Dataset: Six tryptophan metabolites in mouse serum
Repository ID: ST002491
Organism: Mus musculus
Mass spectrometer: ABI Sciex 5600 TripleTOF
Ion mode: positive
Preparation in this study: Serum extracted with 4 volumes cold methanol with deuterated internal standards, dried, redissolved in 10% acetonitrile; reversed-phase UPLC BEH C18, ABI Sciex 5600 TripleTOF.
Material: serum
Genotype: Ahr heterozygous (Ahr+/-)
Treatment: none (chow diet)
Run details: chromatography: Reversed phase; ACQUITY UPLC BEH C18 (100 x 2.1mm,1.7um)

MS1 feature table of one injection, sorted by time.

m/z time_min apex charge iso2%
860.5932 18.30 1.5e3 - -
339.2884 18.30 1.2e3 - -
434.7687 18.30 8.5e2 - -
115.9632 18.30 3.4e2 - -
56.0103 18.30 2.5e2 - -
777.5576 18.35 1.6e3 - -
826.5612 18.35 1.2e3 - -
217.1043 18.35 8.4e2 - -
425.3016 18.35 8.4e2 - -
827.5865 18.35 7.0e2 - -
369.2974 18.35 5.9e2 - -
297.2765 18.35 4.2e2 - -
764.6029 18.39 1.5e3 - -
423.7603 18.39 1.1e3 - -
934.5149 18.39 1.0e3 - -
839.5131 18.39 8.7e2 - -
397.1839 18.39 7.0e2 - -
819.5907 18.39 7.0e2 - -
69.9932 18.39 5.4e2 - -
100.9554 18.39 4.0e2 - -
776.5977 18.43 1.6e3 - -
816.8188 18.43 1.3e3 - -
384.3257 18.43 1.1e3 - -
827.5542 18.48 1.3e3 - -
496.4165 18.48 8.2e2 - -
700.4518 18.48 6.9e2 - -
480.4220 18.48 5.0e2 - -
423.2579 18.52 1.3e3 - -
520.3308 18.52 7.9e2 - -
213.1098 18.52 4.8e2 - -
78.9986 18.52 4.3e2 - -
604.5282 18.56 1.7e3 - -
764.6113 18.56 1.5e3 - -
435.7637 18.56 8.5e2 - -
502.3787 18.56 8.3e2 - -
435.2656 18.56 6.9e2 - -
143.9581 18.56 5.5e2 - -
405.7868 18.56 3.1e2 - -
162.0761 18.56 2.6e2 - -
70.9904 18.56 2.5e2 - -
163.0734 18.56 1.5e2 - -
824.5557 18.61 1.4e3 - -
420.7632 18.61 1.4e3 - -
821.5761 18.61 9.3e2 - -
263.2380 18.61 7.5e2 - -
108.0804 18.61 5.4e2 - -
752.5542 18.65 1.6e3 - -
833.6470 18.65 1.5e3 - -
730.5660 18.65 1.3e3 - -
408.3661 18.65 5.5e2 - -
627.5402 18.69 1.3e3 - -
780.5878 18.69 1.2e3 - -
435.2746 18.69 9.3e2 - -
184.9847 18.69 4.5e2 - -
340.1665 18.69 4.5e2 - -
754.5783 18.74 1.6e3 - -
909.5009 18.74 1.4e3 - -
822.0839 18.74 1.2e3 - -
785.5885 18.74 1.2e3 - -
888.5183 18.74 1.1e3 - -
839.5545 18.74 8.5e2 - -
802.5988 18.78 1.6e3 - -
856.5569 18.78 1.6e3 - -
833.5765 18.78 1.5e3 - -
391.8336 18.78 9.8e2 - -
665.4535 18.78 9.8e2 - -
83.9962 18.78 9.5e2 - -
770.5895 18.78 8.0e2 - -
126.9603 18.78 7.7e2 - -
217.1047 18.78 3.0e2 - -
778.5782 18.82 1.6e3 - -
398.3344 18.82 8.4e2 - -
353.1540 18.82 7.3e2 - -
434.7674 18.82 7.2e2 - -
384.2486 18.82 6.4e2 - -
195.1002 18.82 4.9e2 - -
406.3461 18.82 3.9e2 - -
391.3301 18.86 1.1e3 - -
830.5642 18.86 1.1e3 - -
426.2859 18.86 9.6e2 - -
794.5661 18.86 9.5e2 - -
864.5181 18.86 8.1e2 - -
100.9568 18.86 3.8e2 - -
796.5857 18.91 1.3e3 - -
704.4770 18.91 1.1e3 - -
98.9595 18.91 6.5e2 - -
406.3345 18.95 1.4e3 2 -
496.3370 18.95 1.1e3 - -
786.0998 18.95 9.0e2 - -
863.6259 18.95 8.8e2 - -
791.6003 18.99 1.7e3 - -
805.9926 18.99 1.6e3 - -
829.0718 18.99 1.5e3 - -
785.5718 18.99 1.4e3 - -
405.2874 18.99 1.1e3 - -
399.3063 18.99 1.0e3 - -
787.6823 18.99 9.9e2 - -
508.3601 18.99 8.2e2 - -
834.6452 18.99 8.2e2 - -
817.0530 18.99 8.1e2 - -
184.0710 18.99 8.0e2 - -
752.5643 19.04 1.3e3 - -
878.5346 19.04 1.3e3 - -
760.5745 19.04 9.5e2 - -
686.8972 19.04 7.9e2 - -
825.6214 19.08 1.5e3 - -
784.1101 19.08 1.4e3 - -
425.7810 19.08 9.8e2 - -
182.9602 19.08 5.4e2 - -
948.5032 19.08 4.6e2 - -
339.1625 19.12 1.3e3 - -
404.7868 19.12 1.3e3 - -
856.0438 19.12 9.2e2 - -
405.7896 19.12 7.0e2 - -
401.3404 19.12 5.3e2 - -
184.8872 19.12 3.1e2 - -
870.5360 19.17 9.7e2 - -
471.7281 19.17 8.4e2 - -
423.2587 19.17 8.0e2 - -
818.5754 19.17 7.6e2 - -
308.2668 19.17 5.8e2 - -
332.2663 19.17 5.4e2 - -
820.5678 19.17 3.4e2 - -
123.0799 19.17 2.1e2 - -
307.2631 19.21 1.4e3 - -
643.2795 19.21 1.3e3 1 -
848.5605 19.21 6.5e2 - -
138.9779 19.21 2.1e2 - -
140.9913 19.21 2.0e2 - -
102.0126 19.21 6.4e1 - -
331.2657 19.25 6.3e2 - -
103.9552 19.25 2.1e2 - -
116.9765 19.25 1.3e2 - -
429.2592 19.30 3.7e2 - -
144.9820 19.30 1.5e2 - -
114.0914 19.30 9.7e1 - -
337.6123 19.30 9.6e1 - -
158.0025 19.38 1.4e2 - -
341.0966 19.38 1.2e2 - -
212.8803 19.51 7.1e2 - -
253.9076 19.51 4.9e2 - -
331.8843 19.51 4.0e2 1 -
243.8838 19.51 3.6e2 - -
368.8389 19.51 2.2e2 - -
196.8858 19.51 1.8e2 - -
185.1143 19.51 1.7e2 - -
225.9101 19.51 1.5e2 - -
260.8868 19.51 1.4e2 - -
214.8922 19.51 1.4e2 - -
184.8841 19.51 9.7e1 - -
282.9083 19.51 9.0e1 - -
370.8337 19.56 6.2e2 - -
329.8066 19.56 2.6e2 - -
313.1443 19.56 2.6e2 - -
285.8199 19.56 2.4e2 - -
348.7825 19.56 2.1e2 - -
356.2790 19.56 1.5e2 - -
202.9514 19.56 1.3e2 - -
309.2040 19.56 1.2e2 - -
283.8275 19.60 2.9e2 - -
137.9631 19.60 1.7e2 - -
435.7119 19.60 1.6e2 - -
112.6045 19.60 1.4e2 - -
171.0991 19.60 1.2e2 - -
132.9299 19.60 9.2e1 - -
402.8063 19.64 1.5e2 - -
252.8275 19.64 1.4e2 - -
174.9542 19.64 6.8e1 - -
149.9554 19.68 3.0e2 - -
330.8142 19.68 1.8e2 - -
249.1837 19.68 1.5e2 - -
365.7852 19.68 1.2e2 - -
116.9730 19.68 9.8e1 - -
129.9524 19.68 9.0e1 - -
213.8875 19.73 3.4e2 - -
486.6836 19.73 1.6e2 - -
298.8223 19.81 2.8e2 - -
277.8858 19.81 2.3e2 - -
369.7553 19.81 2.0e2 - -
